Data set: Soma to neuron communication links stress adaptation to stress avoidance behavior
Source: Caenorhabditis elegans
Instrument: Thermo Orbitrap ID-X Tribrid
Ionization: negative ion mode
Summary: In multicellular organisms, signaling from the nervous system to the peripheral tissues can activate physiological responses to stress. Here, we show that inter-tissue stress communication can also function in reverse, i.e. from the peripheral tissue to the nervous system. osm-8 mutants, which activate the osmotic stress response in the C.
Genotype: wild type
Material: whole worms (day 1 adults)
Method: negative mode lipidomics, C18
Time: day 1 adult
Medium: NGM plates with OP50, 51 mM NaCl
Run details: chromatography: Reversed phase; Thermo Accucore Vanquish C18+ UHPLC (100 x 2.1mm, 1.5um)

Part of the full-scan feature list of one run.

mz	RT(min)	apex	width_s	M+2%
637.2539	8.81	2.3e5	9	-
759.4967	8.81	1.3e5	11	-
859.5330	8.81	7.4e4	6	-
483.3687	8.81	5.2e4	91	-
836.5439	8.84	2.3e5	11	-
748.4910	8.84	1.3e5	11	-
850.6135	8.84	1.2e5	11	-
552.4631	8.84	1.2e5	8	-
667.4577	8.84	7.1e4	8	-
353.3058	8.84	5.9e4	97	-
634.4451	8.86	1.2e5	8	-
765.4701	8.86	1.2e5	8	-
479.3739	8.86	1.0e5	27	-
851.5085	8.86	6.6e4	6	-
383.3163	8.86	5.3e4	27	-
776.5229	8.89	2.5e5	11	-
932.5620	8.89	1.9e5	21	-
822.5283	8.89	1.6e5	11	-
699.4798	8.89	1.6e5	8	-
745.5017	8.89	1.3e5	9	-
469.3896	8.89	1.1e5	11	-
762.4983	8.89	5.4e4	12	-
747.5653	8.91	4.8e5	9	-
760.5491	8.91	2.5e5	8	-
890.5811	8.91	1.7e5	9	-
473.3845	8.91	1.7e5	8	-
380.3531	8.91	9.3e4	6	-
267.1601	8.91	6.6e4	43	-
467.3739	8.91	6.4e4	211	-
726.5073	8.94	1.8e5	11	-
388.2054	8.94	5.7e4	52	-
722.4757	8.97	4.6e5	9	11
750.5282	8.97	4.1e5	9	-
346.1586	8.97	5.7e4	9	-
314.0099	8.99	6.2e4	30	-
365.2672	8.99	5.2e4	23	-
446.2475	9.02	6.1e4	9	-
671.4654	9.02	5.9e4	6	-
808.5126	9.04	4.5e5	9	16
709.4807	9.04	1.8e5	9	-
